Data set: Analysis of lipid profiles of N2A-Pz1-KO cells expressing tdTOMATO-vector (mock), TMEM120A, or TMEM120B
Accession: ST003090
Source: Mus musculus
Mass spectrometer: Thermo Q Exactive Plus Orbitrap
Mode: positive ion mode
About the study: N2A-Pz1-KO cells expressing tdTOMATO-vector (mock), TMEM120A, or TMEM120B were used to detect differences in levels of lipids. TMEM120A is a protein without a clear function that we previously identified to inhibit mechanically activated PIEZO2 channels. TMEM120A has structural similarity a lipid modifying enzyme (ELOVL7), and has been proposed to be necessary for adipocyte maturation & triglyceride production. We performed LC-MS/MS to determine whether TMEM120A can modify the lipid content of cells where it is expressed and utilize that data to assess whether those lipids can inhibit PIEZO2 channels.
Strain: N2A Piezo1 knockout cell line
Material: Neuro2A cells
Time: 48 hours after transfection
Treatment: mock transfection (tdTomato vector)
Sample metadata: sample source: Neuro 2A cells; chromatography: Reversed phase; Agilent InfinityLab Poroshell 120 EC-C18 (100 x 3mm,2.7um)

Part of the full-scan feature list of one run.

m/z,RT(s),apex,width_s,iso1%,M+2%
913.861,995,1.6e5,11,-,-
839.824,995,9.4e4,11,-,-
964.852,995,8.8e4,11,-,-
763.716,995,8.7e4,11,-,-
917.813,995,7.8e4,10,-,-
837.773,996,4.4e5,12,-,-
509.492,996,3.0e5,11,34,-
841.724,996,8.6e4,10,-,-
958.810,996,8.5e4,11,-,-
785.698,997,2.1e5,11,65,-
850.819,997,1.4e5,10,61,-
535.508,997,1.1e5,13,-,-
836.769,997,6.5e5,11,-,-
880.743,997,1.2e5,13,-,-
863.788,998,3.1e5,12,-,-
596.605,998,1.4e5,10,-,-
901.804,998,3.9e5,17,-,-
864.836,999,1.2e5,13,-,-
806.759,999,5.9e5,13,61,-
862.785,999,5.2e5,12,-,-
595.602,999,3.5e5,10,-,-
640.660,999,2.2e5,10,48,17
856.774,999,1.2e5,12,-,-
905.756,1000,7.8e4,13,-,-
900.800,1000,5.9e5,17,-,-
617.583,1000,5.2e5,10,42,-
854.803,1001,7.2e4,11,-,-
811.714,1002,8.6e4,12,-,-
689.605,1002,4.6e5,10,24,-
954.832,1002,1.7e5,16,57,-
693.557,1002,1.3e5,9,53,-
768.743,1002,1.1e5,11,59,-
908.863,1003,3.1e5,11,57,21
888.800,1003,2.3e5,13,58,-
857.778,1003,7.7e4,10,-,-
716.633,1003,7.4e4,7,52,-
841.761,1003,9.0e4,10,52,-
829.725,1004,5.3e5,11,60,20
894.847,1004,3.3e5,11,68,23
551.503,1004,7.4e4,10,-,-
794.759,1004,1.5e5,13,-,-
950.816,1005,1.3e5,17,68,-
879.816,1006,4.2e5,13,-,-
832.775,1006,1.8e5,17,63,-
980.847,1006,8.8e4,15,-,-
934.879,1006,4.3e5,12,74,26
920.863,1007,5.2e5,11,65,22
366.264,1007,2.5e5,431,-,-
795.762,1007,9.2e4,12,-,-
534.451,1007,1.0e5,421,-,-
946.878,1008,3.7e5,11,71,-
639.590,1008,7.5e4,12,-,-
905.835,1009,3.7e5,11,-,-
669.557,1009,1.5e5,9,-,-
960.894,1010,3.2e5,12,68,-
926.816,1010,2.6e5,15,79,-
820.774,1010,8.5e4,13,64,-
638.586,1010,1.2e5,14,-,-
692.633,1011,7.5e4,6,-,-
719.573,1011,2.2e5,11,-,-
973.897,1011,9.7e4,12,29,-
670.561,1011,9.0e4,10,-,-
917.777,1011,8.6e4,16,-,-
837.731,1011,7.3e4,11,37,-
839.788,1012,2.1e5,16,-,-
742.649,1012,1.3e5,8,-,-
913.824,1012,3.4e5,16,-,-
907.771,1012,3.3e5,13,-,-
882.789,1013,2.5e5,11,66,-
952.831,1013,1.4e5,15,54,-
940.889,1013,1.1e5,11,61,-
838.785,1013,3.5e5,15,-,-
811.788,1013,2.3e5,12,35,-
980.884,1013,1.6e5,17,68,33
931.851,1013,1.4e5,11,-,-
720.576,1013,1.2e5,7,-,-
972.894,1013,1.2e5,15,-,-
962.901,1013,1.0e5,11,-,-
986.910,1013,1.0e5,12,76,33
908.774,1014,2.1e5,13,-,-
939.840,1014,1.2e5,16,-,-
914.828,1014,8.2e4,12,-,-
743.652,1014,7.5e4,8,-,-
912.821,1014,5.3e5,17,-,-
866.852,1014,4.4e5,12,65,-
523.471,1014,1.3e5,11,-,-
595.941,1014,9.9e4,379,-,-
852.836,1015,5.0e5,11,61,24
765.732,1015,4.3e5,11,54,19
840.791,1015,7.3e4,15,-,-
509.492,1015,6.1e5,12,36,-
537.524,1015,5.9e5,12,38,-
865.804,1015,3.5e5,13,-,-
938.837,1015,1.6e5,17,-,-
836.803,1016,5.3e5,26,63,16
868.859,1016,1.0e5,11,-,-
908.805,1017,2.3e5,11,69,-
864.800,1017,5.7e5,13,-,-
878.851,1017,5.3e5,11,60,22
563.539,1018,3.4e5,12,37,8
862.821,1018,2.3e5,25,-,-
621.973,1018,1.7e5,458,-,-
859.793,1018,1.5e5,12,-,-
791.748,1018,3.2e5,11,53,-
510.560,1018,1.6e5,10,41,-
892.868,1019,5.1e5,11,61,20
614.586,1019,1.0e5,9,-,-
704.633,1019,9.2e4,9,51,-
904.867,1019,2.1e5,11,-,-
673.591,1019,1.4e5,8,-,-
549.487,1019,8.1e4,11,-,-
929.835,1020,3.3e5,16,-,-
535.508,1020,2.6e5,11,37,-
982.862,1020,9.7e4,19,66,-
858.790,1020,2.0e5,14,-,-
919.887,1020,1.2e5,11,45,-
718.649,1021,5.9e5,10,54,-
890.816,1021,4.6e5,13,61,-
884.805,1021,3.7e5,11,-,-
619.542,1021,2.5e5,11,43,-
817.763,1021,1.1e5,11,62,-
928.831,1021,4.6e5,17,-,-
668.634,1022,2.4e5,6,60,16
918.883,1022,1.7e5,12,-,-
538.592,1022,8.1e4,15,-,-
839.745,1023,4.2e5,12,56,20
863.824,1023,1.5e5,25,-,-
905.870,1023,1.2e5,12,-,-
716.634,1023,2.5e5,13,59,-
885.809,1024,2.4e5,11,-,-
640.659,1024,1.7e5,10,44,-
917.835,1024,1.3e5,16,-,-
855.810,1025,1.6e5,11,24,-
796.774,1026,2.8e5,11,-,-
922.878,1026,2.5e5,10,63,27
936.894,1026,2.2e5,11,-,-
430.888,1026,8.8e4,424,-,-
916.831,1026,2.0e5,15,-,-
832.858,1027,1.7e5,10,52,23
865.761,1027,9.1e4,16,-,-
861.809,1027,4.0e5,17,-,-
797.778,1027,1.6e5,11,30,-
937.897,1027,1.5e5,11,-,-
884.774,1028,4.9e5,11,31,9
694.649,1028,4.5e5,10,-,-
857.756,1028,3.8e5,11,60,22
962.910,1028,3.8e5,10,65,27
949.897,1028,2.6e5,10,-,-
678.617,1028,9.6e4,11,51,-
696.655,1028,7.3e4,9,-,-
860.805,1029,6.2e5,17,-,-
822.790,1029,4.5e5,12,64,17
948.894,1029,3.7e5,11,-,-
907.847,1029,3.1e5,13,31,-
974.910,1029,2.7e5,11,65,-
849.809,1029,1.3e5,15,-,-
950.900,1029,1.0e5,9,-,-
881.825,1030,3.4e5,12,-,-
695.652,1030,2.5e5,11,-,-
954.847,1030,1.2e5,16,68,-
827.745,1030,7.2e4,12,64,-
988.925,1031,2.2e5,11,60,28
367.336,1031,3.0e5,12,30,-
649.591,1031,8.5e4,10,-,-
848.805,1032,2.4e5,15,-,-
933.866,1033,2.5e5,11,-,-
633.557,1033,8.3e4,10,53,-
976.916,1033,7.5e4,10,-,-
697.589,1034,1.7e5,11,57,-
935.802,1035,1.7e5,13,62,-
381.351,1035,9.1e4,12,-,-
659.573,1035,2.8e5,9,51,-
910.821,1035,2.4e5,23,76,-
940.852,1036,2.5e5,18,68,18
866.816,1036,2.1e5,18,-,-
720.665,1036,1.4e5,10,63,-
958.878,1037,9.4e4,16,-,-
682.649,1037,8.3e4,9,-,-
840.827,1037,1.2e5,9,-,-
966.868,1037,1.1e5,16,-,-
894.883,1038,6.7e5,13,65,21
793.763,1038,6.7e5,11,-,-
886.821,1038,3.0e5,16,-,-
566.558,1038,1.8e5,13,-,-
795.770,1038,1.2e5,9,-,-
423.398,1038,8.4e4,10,45,-
936.836,1038,1.4e5,12,84,-
510.496,1038,9.8e4,14,-,-
813.800,1039,3.3e5,11,17,-
867.820,1039,1.3e5,21,43,-
794.767,1039,3.6e5,11,-,-
866.846,1039,1.4e5,14,-,-
892.832,1040,3.4e5,19,63,-
551.503,1040,1.6e5,10,36,-
694.638,1040,8.7e4,10,-,-
565.555,1041,4.1e5,12,-,-
509.492,1041,2.3e5,13,-,-
887.824,1041,2.0e5,16,-,-
591.570,1041,2.0e5,12,-,-
882.874,1041,1.7e5,13,-,-
